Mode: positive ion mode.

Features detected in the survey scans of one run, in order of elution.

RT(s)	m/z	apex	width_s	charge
711	128.958	2.4e1	12	-
712	496.357	4.7e1	6	-
712	415.235	1.3e1	4	-
713	169.984	9.1e0	3	-
713	102.136	9.1e0	10	-
714	433.248	3.2e1	5	-
714	115.972	2.1e1	12	-
714	130.976	1.1e1	10	-
714	100.512	3.7e1	18	-
714	433.240	2.9e1	4	-
714	542.443	2.6e1	11	-
714	100.014	1.1e1	5	-
715	322.305	2.6e1	5	-
715	533.376	2.2e1	5	-
715	291.264	4.8e1	6	-
715	572.448	4.1e1	13	-
715	143.965	2.8e1	7	-
715	542.428	1.7e1	5	-
715	141.000	1.5e1	4	-
715	140.960	1.1e1	7	-
716	313.248	5.2e1	8	-
716	411.362	2.5e1	8	-
717	243.903	1.4e1	4	-
717	102.094	1.3e1	5	-
717	423.341	5.8e1	15	-
717	503.356	1.3e1	3	-
717	111.985	1.1e1	9	-
718	139.994	4.7e1	24	-
718	125.976	8.6e0	5	-
718	468.399	5.5e1	17	-
718	579.305	4.3e1	9	-
718	352.311	2.6e1	4	-
718	529.425	2.1e1	7	-
718	530.408	9.1e0	3	-
719	159.973	9.1e0	4	-
720	485.400	2.6e1	6	-
720	512.422	1.3e1	3	-
720	102.096	1.2e1	3	-
720	117.962	1.1e1	6	-
720	115.968	3.0e1	5	-
720	433.256	2.7e1	6	-
720	113.023	1.9e1	3	-
721	507.284	1.5e1	3	-
721	100.011	9.1e0	5	-
721	313.252	4.1e1	8	-
721	111.525	3.0e1	29	-
721	381.348	2.3e1	8	-
722	165.995	1.1e1	8	-
722	415.316	4.7e1	6	1
722	433.246	3.1e1	4	-
722	158.973	2.5e1	3	-
723	349.309	4.5e1	5	-
723	459.346	3.2e1	9	-
723	393.336	3.0e1	5	-
723	397.350	2.3e1	5	-
723	580.316	1.4e1	4	-
724	128.959	2.0e1	11	-
725	262.153	1.6e1	5	-
725	327.263	1.6e1	4	-
725	184.994	3.8e1	5	-
725	455.393	2.5e1	3	-
725	542.438	1.9e1	7	-
725	367.335	1.5e1	4	-
726	371.294	4.5e1	4	-
726	115.971	2.5e1	9	-
726	528.432	5.1e1	5	-
726	371.288	4.7e1	9	-
726	305.277	2.0e1	8	-
727	112.522	2.1e1	15	-
727	165.995	1.4e1	6	-
727	158.013	9.1e0	7	-
727	394.355	2.4e1	4	-
728	113.969	3.5e1	4	-
728	186.985	2.4e1	5	-
728	327.257	2.1e1	4	-
728	117.966	1.4e1	10	-
728	469.403	1.0e1	6	-
729	415.316	5.5e1	11	-
729	158.966	2.4e1	4	-
729	322.302	1.9e1	3	-
729	467.372	1.9e1	4	-
729	480.329	1.4e1	4	-
729	518.352	1.1e1	6	-
729	141.000	2.3e1	6	-
730	597.304	1.6e1	4	-
730	488.382	1.4e1	7	-
730	523.370	4.7e1	4	-
730	423.348	4.5e1	4	-
730	154.975	1.5e1	5	-
730	576.418	1.2e1	6	-
730	598.304	1.2e1	4	-
731	113.970	4.2e1	25	-
731	144.986	9.1e0	5	-
731	140.966	1.4e1	5	-
731	416.328	1.1e1	6	-
732	393.337	2.5e1	5	-
732	358.277	2.1e1	5	-
732	145.962	1.4e1	4	-
732	459.343	2.6e1	7	-
732	327.262	2.3e1	8	-
